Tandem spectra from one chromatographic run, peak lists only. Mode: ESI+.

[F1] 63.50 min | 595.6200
strong (>30%): 268.3310 576.8220 577.8099

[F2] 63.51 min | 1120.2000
strong (>30%): 496.5441 624.6639
medium (5-30%): 262.8535 264.2681 265.2678
weak (<5%): 91.8622 98.0752 108.9445 331.8860 340.8250 362.0070 487.7327 497.2516 498.5687 578.0501 587.5903 660.3430 775.9117 847.6649 941.0284 1007.4847 1047.3146

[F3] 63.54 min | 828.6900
strong (>30%): 184.1197 687.8430 810.9655
medium (5-30%): 185.0117 643.8688 685.8402 687.0139 768.9625 769.9780 771.0179
weak (<5%): 666.9034 716.9233 740.9924 751.1226 755.1019 782.9698 793.1046 811.8451

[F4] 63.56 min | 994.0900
strong (>30%): 496.5446 497.5477 498.5505

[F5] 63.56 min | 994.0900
strong (>30%): 496.8045 497.7508 498.7140
weak (<5%): 499.3648 624.9736

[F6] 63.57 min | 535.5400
strong (>30%): 517.7177
medium (5-30%): 477.6657 499.6703 503.6916 516.7776 518.7048
weak (<5%): 191.2292 395.4369 409.6687 435.6613 437.6869 451.6829 476.7468 478.6703 485.7113 489.7693 493.7706 500.7048 506.7639 507.6809

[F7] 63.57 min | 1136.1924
strong (>30%): 496.5438 640.6585
medium (5-30%): 412.4133 482.4919 622.6489
weak (<5%): 268.2996 296.3305 299.3160 352.3928 440.4439 468.4756

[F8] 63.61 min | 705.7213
strong (>30%): 184.0728
medium (5-30%): 185.0762 673.6642
weak (<5%): 95.0852 97.1012 109.1011 111.1163 123.1164 124.9997 140.1425 453.2184 537.3119 551.6292 579.3566 593.3733 687.6827

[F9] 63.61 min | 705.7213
strong (>30%): 649.6798 686.9261 687.9001
medium (5-30%): 184.1801 564.7120 579.5746 645.8336 646.9589 647.8528 659.9703 669.9808 673.9305 688.9485
weak (<5%): 185.0789 618.8528 629.9296 631.9490 648.8152 658.7122 672.9650 677.9246 689.8816

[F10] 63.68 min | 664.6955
strong (>30%): 609.6215 630.6947 646.9497 647.9092 648.8112
medium (5-30%): 289.3411 363.3541 553.5974 607.9512 608.7573 610.3145
weak (<5%): 552.4886 618.8997 633.9529 649.7148

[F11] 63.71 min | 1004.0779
strong (>30%): 496.7135 508.7073
medium (5-30%): 403.4507 417.4928 944.1818 986.1995 987.0117
weak (<5%): 401.3924 443.5252 444.5454 445.5473 471.4979 498.4221 575.8940 585.8025 679.9785 692.8685 791.9755 805.9070 906.0806 945.2164 972.2216

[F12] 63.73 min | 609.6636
strong (>30%): 355.1933 590.8318 591.8262 592.8022
medium (5-30%): 356.1102 371.1317 553.7014
weak (<5%): 221.1914 551.7332 552.8394 563.7767 577.1430 593.4605

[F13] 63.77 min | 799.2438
strong (>30%): 184.1369 658.9324 782.0022 783.0205
medium (5-30%): 659.8845 688.1942 713.3784 723.9894 740.2546 742.0481 742.9712 743.8641 768.0470
weak (<5%): 517.7798 541.8486 548.5059 560.6718 684.0221 744.5127 754.0237 763.9994 768.9717

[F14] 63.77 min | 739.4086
strong (>30%): 340.1414 720.9353 721.9596 722.6147
medium (5-30%): 371.3855 440.6589 608.9392 614.9270 617.8734 619.8823 622.9631 637.9154 640.7612 641.8937 663.9263 676.8708 680.8431 681.9996 682.8521 683.8689 703.8657 708.0438

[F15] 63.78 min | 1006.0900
strong (>30%): 403.2708 431.3020 496.5446 510.5589
medium (5-30%): 497.5429 509.5443
weak (<5%): 130.0179 175.1889 231.9527 259.0748 278.8558 350.7550 388.2769 398.6717 421.7349 429.8876 447.2948 508.5517 569.8576 605.5192 729.5368 741.5576

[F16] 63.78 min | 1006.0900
strong (>30%): 403.3779 431.4200 496.6925 510.7460
medium (5-30%): 404.4532 432.3633 447.5178 479.4119 497.7524 498.7982 508.7047 509.7430 667.6564 974.0134 988.1840 989.1343
weak (<5%): 376.4383 401.4897 604.7760 793.1296 895.1794 948.2217

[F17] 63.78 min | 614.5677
strong (>30%): 497.5479
medium (5-30%): 118.1222 356.3511 357.3534 385.3866 427.4332 496.5455 551.5932 558.4099
weak (<5%): 204.1014 264.2698 268.2995 292.2995 296.3310 297.3356 371.3702 384.3843 399.3998 413.4174 441.4511 595.6171 596.6185

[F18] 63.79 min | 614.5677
strong (>30%): 496.7297 497.7155
medium (5-30%): 498.3528 551.7896 558.6024 579.7260 595.8502 596.7739 597.7542
weak (<5%): 313.3526 550.9147 556.8745 557.6437

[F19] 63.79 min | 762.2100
strong (>30%): 184.0728
medium (5-30%): 149.0445 151.0411 167.0550 185.0764 221.0839 225.0425 281.0502 283.0476 299.0611 300.0610 301.0580 302.0580 343.0143 346.9727 357.0671 359.0286 360.0279 361.0254 362.0253 417.0334
weak (<5%): 227.0385

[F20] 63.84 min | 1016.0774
strong (>30%): 496.6839 508.7077 520.6981 998.1101
medium (5-30%): 429.4401 431.4640 457.4489 677.8418 705.8726 956.1261 958.1719 999.2360
weak (<5%): 430.3228 455.4094 483.4902 577.8476 578.8157 658.7594 886.0988 940.1210 960.0969 984.1764

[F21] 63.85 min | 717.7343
strong (>30%): 661.7013 685.8795 699.8944
medium (5-30%): 448.4995 449.4958 576.6914 657.9351 681.8929 698.9797 700.8629
weak (<5%): 311.3601 450.5504 497.7357 527.4942 643.9161 656.8993 659.8068 660.9606 671.8624 682.9281 683.8815 684.8250

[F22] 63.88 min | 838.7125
strong (>30%): 655.6179 779.6101
medium (5-30%): 146.9813 184.0728 207.9974 654.6123
weak (<5%): 615.6247 778.6007

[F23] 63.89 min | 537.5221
strong (>30%): 518.7792 519.9786
medium (5-30%): 155.2023 282.2913 504.2219 508.8164 509.7588
weak (<5%): 99.1227 123.1610 141.1376 477.7419 478.7452 479.7092 491.7411 492.8582 501.7489 505.7604

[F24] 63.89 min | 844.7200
strong (>30%): 184.0729
medium (5-30%): 124.9996 185.0766 186.0773

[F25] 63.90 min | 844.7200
strong (>30%): 184.1292 659.8217 827.0006
medium (5-30%): 185.0785 186.1278 826.0707
weak (<5%): 658.8126 682.9686 746.9045 785.1068

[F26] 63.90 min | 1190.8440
strong (>30%): 624.9828 1027.2052 1079.2729 1172.7161 1173.4164
medium (5-30%): 533.9115 580.5862 588.7610 613.6042 614.4779 630.6969 652.0273 686.6296 704.9221 950.1134 965.9618 1029.2151 1037.3383 1051.4828 1131.3345 1161.3214 1182.1859

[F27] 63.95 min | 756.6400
strong (>30%): 184.0725 365.3033 393.3347 625.6674
medium (5-30%): 97.1012 264.2682 339.2887 367.3200 615.6183
weak (<5%): 92.9046 127.0372 132.1385 189.9622 216.8475 317.0539 364.2655 457.1535 557.4510 648.5088 719.3666 738.7070 748.2933

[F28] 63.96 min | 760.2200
strong (>30%): 149.0444 184.0727 221.0835 225.0425 281.0501 299.0608 300.0606 301.0579 359.0270 361.0244 417.0331
medium (5-30%): 167.0549 239.0935 282.0500 283.0475 341.0166 343.0152 355.0685 357.0663 360.0278 415.0344 416.0353

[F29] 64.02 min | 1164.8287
strong (>30%): 482.0646 535.5255 548.6925 553.8647 562.5413 604.8326 619.8783 640.8268 679.0132 704.5239 821.9304 1003.1434 1042.7952 1105.4858 1107.6554 1147.3341 1154.5551
medium (5-30%): 352.2505 590.8640 659.6626 661.0598 676.9963

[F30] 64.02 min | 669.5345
strong (>30%): 557.4099 613.4723
medium (5-30%): 501.3476 669.5388
weak (<5%): 612.4599

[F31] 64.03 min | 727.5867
strong (>30%): 596.8408 670.7396 671.7109 708.8469 709.8887
medium (5-30%): 363.3773 364.3818 365.3700 595.9174 615.8068 624.8739 628.7242 667.9183 669.7507 682.0099 710.8278
weak (<5%): 585.7869 597.8861 614.8363 654.9095 691.9650 692.9440

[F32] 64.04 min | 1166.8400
strong (>30%): 527.6626 556.3389 562.7467 580.7593 662.9418 1012.3722 1149.3641
medium (5-30%): 469.4371 516.4883 539.8185 563.7047 566.8937 582.6823 592.8300 606.5972 767.2462 809.0465 847.6267 995.0551 1086.2426 1107.2194 1135.1703

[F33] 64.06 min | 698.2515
strong (>30%): 149.0445 221.0837 225.0423 239.0942 295.1023 299.0610
medium (5-30%): 167.0550 281.0504 313.1126 355.0693 369.1204
weak (<5%): 207.0318 209.0110 227.0216 285.0083 359.0292

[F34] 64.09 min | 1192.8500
strong (>30%): 568.8711 607.6107 1076.5018 1175.4474
medium (5-30%): 564.5337 566.7064 582.6421 589.8789 605.8573 633.7159 634.8542 643.7506 843.8807 865.1448 941.9661 979.0922 1063.5953 1080.3711 1134.1123 1157.8899 1161.4824 1176.3212

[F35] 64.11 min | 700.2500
strong (>30%): 149.0444 221.0836 223.0801 225.0421 239.0941 295.1023 299.0606
medium (5-30%): 151.0411 167.0549 222.0840 226.0425 227.0383 240.0948 241.0907 281.0505 283.0469 296.1027 297.0997 300.0612 301.0579 369.1204 371.1187

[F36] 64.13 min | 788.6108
strong (>30%): 184.1661
medium (5-30%): 185.1949 603.7722 646.9023 647.8389 769.9868 770.9890
weak (<5%): 755.9822 757.0370

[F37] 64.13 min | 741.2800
strong (>30%): 722.9198 723.9498
medium (5-30%): 370.6655 439.5086 445.5242 459.1616 609.9997 624.8480 629.8909 643.9190 678.0146 680.9915 682.1304 682.9352 683.8707 684.7516 685.9274 695.7777 697.1080 697.8134 709.0837 724.8683

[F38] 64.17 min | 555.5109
strong (>30%): 201.2140
medium (5-30%): 145.1287 173.1615 202.0933 219.1620 499.5532 537.6936 538.7279
weak (<5%): 173.8583 217.2327 520.8487 536.7690

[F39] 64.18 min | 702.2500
strong (>30%): 221.1501 222.1918 223.2189 297.2033 364.3573 371.2330 372.2448 373.2023 683.8742 684.8307 685.5236
medium (5-30%): 209.1412 224.2110 295.1908 296.1843 298.2072 299.2579 369.2992 370.2923 445.2720 447.3121 644.0245

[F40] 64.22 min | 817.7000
strong (>30%): 184.2080 799.9766
medium (5-30%): 185.1507 632.8347
weak (<5%): 799.0464

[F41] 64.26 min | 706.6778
strong (>30%): 184.0728
medium (5-30%): 185.0763 497.2803 581.3663
weak (<5%): 95.0858 106.9211 109.1007 123.1178 135.8446 160.1436 205.1171 221.8286 287.1615 324.3595 325.3683 455.2160 510.2809 513.3430 651.4822

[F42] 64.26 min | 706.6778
strong (>30%): 184.1055 580.6215 581.6576 649.7213 651.7827 688.8712 689.8851
medium (5-30%): 497.5618 579.6205 587.8617 609.8193 631.9646 646.8905 647.9178 650.9569 660.0107 660.9406 671.8486 672.9299 674.9348 675.8429 690.9233

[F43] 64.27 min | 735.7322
strong (>30%): 184.2055 630.8469 648.7898 677.8956 716.9957 717.9711
medium (5-30%): 185.1269 548.9003 549.7195 594.8539 652.8220 674.9879 675.9475 676.9473 678.8911 679.7122 689.0007 690.1761 699.9817 700.9462 703.9655 718.9453

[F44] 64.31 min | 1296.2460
strong (>30%): 670.6314 736.9466 1251.1781 1279.4392
medium (5-30%): 547.7271 577.2502 621.6951 643.6777 649.6154 693.6111 709.9708 720.7863 735.8664 983.6936 993.3036 1046.1183 1125.5059 1134.9540 1185.4740 1208.4802 1225.4689 1266.7128

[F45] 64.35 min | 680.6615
strong (>30%): 662.8547
medium (5-30%): 644.8890 663.8013
weak (<5%): 622.8945 661.9492

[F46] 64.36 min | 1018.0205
strong (>30%): 496.5436 522.5585
medium (5-30%): 417.2878
weak (<5%): 106.9189 108.9540 181.8036 199.2387 227.1989 251.7285 267.3022 284.1773 324.6624 329.2416 389.2556 390.2130 522.4326

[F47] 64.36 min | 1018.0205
strong (>30%): 496.7743 522.7573
medium (5-30%): 417.4635 1000.0913
weak (<5%): 415.4805 457.5192 485.6585 497.6051 523.6470 958.2102 959.9766 1001.1729

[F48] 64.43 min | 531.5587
strong (>30%): 513.7120
medium (5-30%): 345.3803 475.5724 512.7917 514.7450

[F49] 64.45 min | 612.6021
strong (>30%): 554.7473 594.8164 595.7626
medium (5-30%): 355.0945 356.2896 357.2502 555.7986 593.8970
weak (<5%): 331.3452 370.6853 390.4680 440.6604 454.7408 468.6956 552.5849 556.7319 557.5815 566.9075 577.8889 578.9377 596.7800 597.8138

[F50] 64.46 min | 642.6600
strong (>30%): 339.3806 384.3825 385.3859 386.3887 440.4449 441.4482 442.4513 642.6681
medium (5-30%): 103.0988 297.3337 338.3769 340.3834 353.3958 394.4398 395.4425 396.4461 409.4580 413.4165 455.4633 456.4664 608.6594 624.6557

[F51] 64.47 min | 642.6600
strong (>30%): 623.8974 624.8819
medium (5-30%): 455.6592 607.8802 608.8873
weak (<5%): 423.6804 469.7003 470.7667 605.8964 606.9070

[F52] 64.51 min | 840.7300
strong (>30%): 184.0726
medium (5-30%): 94.1036 103.1393 179.8644 207.9967 380.4049 414.2433 497.5481 657.6321 781.6262 797.1089

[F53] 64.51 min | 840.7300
strong (>30%): 678.9703 781.8434
medium (5-30%): 655.8300 780.8273 823.1638
weak (<5%): 184.2049 633.8676 680.0582 699.8561 728.8320 753.9448 782.9452 793.7596 797.9325

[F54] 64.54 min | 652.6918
strong (>30%): 634.8876
medium (5-30%): 616.8650 635.8426
weak (<5%): 634.0933

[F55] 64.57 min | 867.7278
strong (>30%): 184.1753 807.9080 808.8953
medium (5-30%): 496.7479 497.7499 498.7470 806.9443 849.0361 850.0182
weak (<5%): 419.3584 660.9320 682.8374 683.9320 684.9320 726.8496 755.0283 755.9445 780.9271 809.9136 811.8966

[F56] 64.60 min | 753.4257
strong (>30%): 340.1908 697.7660 736.0355 736.7294
medium (5-30%): 734.9399
weak (<5%): 340.9540 416.4217 568.6293 583.6927 585.7467 606.9178 608.9743 641.7944 669.8779 679.7756 695.2261 696.8273 698.9933 699.6256 711.2250 718.0889

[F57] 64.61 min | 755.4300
strong (>30%): 379.4317 698.7705 736.9629 737.9945 738.6798
medium (5-30%): 340.1837 341.2919 342.1114 364.7365 624.8208 630.8100 680.9320 695.6554 696.8317 697.9302 699.8182 710.8625
weak (<5%): 542.3864 543.9544 627.8549 714.1044 720.8855

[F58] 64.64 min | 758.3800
strong (>30%): 184.0729 758.3813
medium (5-30%): 367.3200 395.3508
weak (<5%): 299.0610 364.2602

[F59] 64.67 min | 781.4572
strong (>30%): 146.9812 656.6288 657.6323
medium (5-30%): 120.9654 164.0074 292.2987 634.6454 635.6424 648.6974
weak (<5%): 93.9716 95.0849 121.1010 123.1161 194.7726 220.0284 231.0648 427.6980 500.7917 505.2030 649.7108 714.9691 727.7797

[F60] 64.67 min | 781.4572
strong (>30%): 656.8717 657.8862
medium (5-30%): 390.4487 720.9951 721.7838 722.8290 725.8795 737.8182 763.0236 764.0043
weak (<5%): 597.7256 635.0416 655.9012 683.9713 708.1401 723.9476 724.9923 738.7980 747.0115

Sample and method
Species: Homo sapiens
Mass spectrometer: LTQ Orbitrap Velos
Method: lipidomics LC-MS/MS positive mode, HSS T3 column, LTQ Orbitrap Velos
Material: primary human airway epithelial cells
Time: 24 h
Treatment: icMERS-CoV infection
Study: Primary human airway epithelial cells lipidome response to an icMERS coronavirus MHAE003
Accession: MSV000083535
